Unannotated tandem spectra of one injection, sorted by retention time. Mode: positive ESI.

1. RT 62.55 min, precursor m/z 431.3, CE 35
(147.0 300);(149.0 270);(157.1 316);(162.0 284);(163.2 274);(182.9 276);(185.7 350);(189.2 564);(230.4 505);(257.2 484);(258.3 325);(265.0 291);(266.1 359);(267.4 285);(268.2 418);(282.4 529);(284.3 662);(285.3 651);(286.1 803);(294.1 358);(295.9 404);(298.3 378);(328.3 265);(353.2 620);(395.3 474);(396.4 330);(414.4 999);(417.1 400)

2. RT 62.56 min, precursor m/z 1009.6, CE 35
(382.4 148);(395.5 155);(413.3 999);(414.3 163);(415.7 266);(450.5 134);(469.2 160);(494.4 137);(543.9 190);(555.3 169);(559.4 211);(573.4 155);(575.2 349);(595.3 156);(611.6 138);(665.6 246);(683.7 163);(684.5 204);(721.5 185);(722.4 140);(829.5 155);(830.5 223);(847.6 220);(848.6 192);(860.6 256);(863.5 345);(864.6 605);(992.6 215)

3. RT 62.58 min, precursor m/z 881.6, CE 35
(277.4 53);(366.5 84);(375.2 260);(399.0 87);(434.9 160);(451.2 81);(467.5 118);(509.5 90);(539.0 70);(549.3 167);(621.7 177);(645.7 54);(647.6 140);(652.8 101);(657.5 81);(664.4 77);(665.1 196);(683.4 436);(685.8 168);(701.6 851);(709.7 105);(716.7 101);(719.2 999);(790.6 57);(837.7 348);(845.2 250);(863.1 344);(863.8 170)

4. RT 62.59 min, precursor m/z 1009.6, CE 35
(325.3 254);(337.4 237);(413.3 526);(414.4 299);(421.2 374);(423.2 238);(439.3 233);(482.4 257);(527.5 400);(538.5 341);(549.5 212);(555.2 686);(559.3 312);(560.3 297);(565.5 290);(682.9 479);(683.6 237);(684.5 276);(701.5 491);(721.1 309);(722.3 661);(846.5 411);(861.5 247);(863.0 219);(864.1 999);(864.9 299);(873.5 400);(992.7 442)

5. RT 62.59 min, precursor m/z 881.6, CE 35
(256.1 167);(331.2 342);(334.0 106);(352.4 157);(399.3 268);(432.4 149);(550.2 255);(572.5 176);(595.8 131);(615.4 590);(646.4 371);(658.6 382);(683.8 942);(684.5 170);(701.3 466);(702.2 976);(703.0 454);(718.7 301);(733.8 168);(734.6 230);(787.7 283);(802.5 96);(828.2 104);(838.4 96);(864.1 999)

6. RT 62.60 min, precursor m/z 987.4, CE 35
(281.2 95);(285.2 214);(309.2 131);(320.8 167);(367.3 122);(377.3 88);(388.1 98);(413.4 439);(431.2 183);(497.4 87);(515.4 85);(559.4 999);(597.7 113);(617.5 86);(643.1 111);(679.1 80);(687.5 121);(737.4 81);(789.3 85);(807.4 296);(825.2 104);(838.9 95);(841.4 293);(883.4 96);(925.5 86);(943.4 958);(951.5 126);(969.4 178)

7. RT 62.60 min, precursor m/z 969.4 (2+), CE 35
(350.4 375);(387.2 363);(411.1 249);(413.3 506);(461.1 214);(497.5 234);(515.2 757);(525.5 594);(533.2 395);(543.1 594);(553.4 268);(625.4 500);(631.1 613);(643.4 577);(651.6 213);(661.6 359);(771.2 201);(789.6 999);(827.3 177);(925.3 772)

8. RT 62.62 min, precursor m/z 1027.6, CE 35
(301.3 81);(303.3 74);(337.4 109);(404.6 183);(455.4 61);(539.3 85);(584.5 139);(599.3 114);(682.7 185);(701.5 88);(702.5 280);(710.7 85);(720.3 120);(746.6 104);(758.6 223);(848.0 399);(848.8 180);(850.7 217);(863.3 77);(864.7 100);(866.4 999);(882.2 203);(902.8 69);(930.4 128);(938.1 73);(981.1 108);(996.2 93);(1010.5 203)

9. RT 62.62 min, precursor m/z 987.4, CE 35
(285.3 164);(322.8 156);(343.2 118);(349.2 144);(395.2 160);(413.2 999);(431.1 126);(443.1 216);(458.4 189);(497.2 200);(505.6 170);(533.4 424);(545.3 194);(559.3 299);(609.2 269);(649.4 175);(661.4 279);(721.2 319);(789.3 254);(807.1 346);(823.4 124);(837.2 221);(841.2 192);(901.9 127);(915.7 188);(943.5 833);(951.4 387);(969.2 856)

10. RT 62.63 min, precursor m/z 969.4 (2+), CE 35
(313.3 131);(473.3 321);(515.2 320);(595.5 197);(600.6 103);(603.2 112);(606.8 406);(614.4 444);(625.5 692);(661.5 216);(667.3 220);(748.4 169);(807.6 351);(823.5 666);(825.4 112);(925.2 999);(951.3 122);(969.7 217)

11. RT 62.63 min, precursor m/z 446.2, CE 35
(172.1 61);(199.0 76);(227.0 173);(231.0 276);(241.5 66);(249.0 999);(256.4 229);(266.1 93);(272.0 93);(281.1 120);(282.0 70);(283.3 324);(284.4 257);(300.9 66);(313.5 73);(318.1 76);(357.4 206);(375.0 89);(384.4 117);(392.6 318);(393.2 103);(399.2 75);(402.3 104);(410.0 119);(410.8 190);(428.7 205);(429.4 132);(430.2 73)

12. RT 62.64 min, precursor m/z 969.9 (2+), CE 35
(297.1 181);(313.3 114);(356.3 128);(375.1 196);(385.5 144);(431.2 412);(447.1 215);(451.3 184);(471.4 114);(487.1 207);(503.6 154);(508.5 180);(509.4 229);(533.6 145);(559.5 476);(582.4 139);(583.3 123);(633.5 116);(659.4 145);(661.3 184);(727.4 355);(807.5 999);(823.5 491);(924.6 132);(925.4 193);(933.3 172);(950.1 325);(951.0 172)

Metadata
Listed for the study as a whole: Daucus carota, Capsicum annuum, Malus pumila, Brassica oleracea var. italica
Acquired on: LTQ-FT (Thermo Fisher Scientific)
This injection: organism: Capsicum annuum; isolate: KDRI2022_SE62_KP008; tissue: fruit
Title: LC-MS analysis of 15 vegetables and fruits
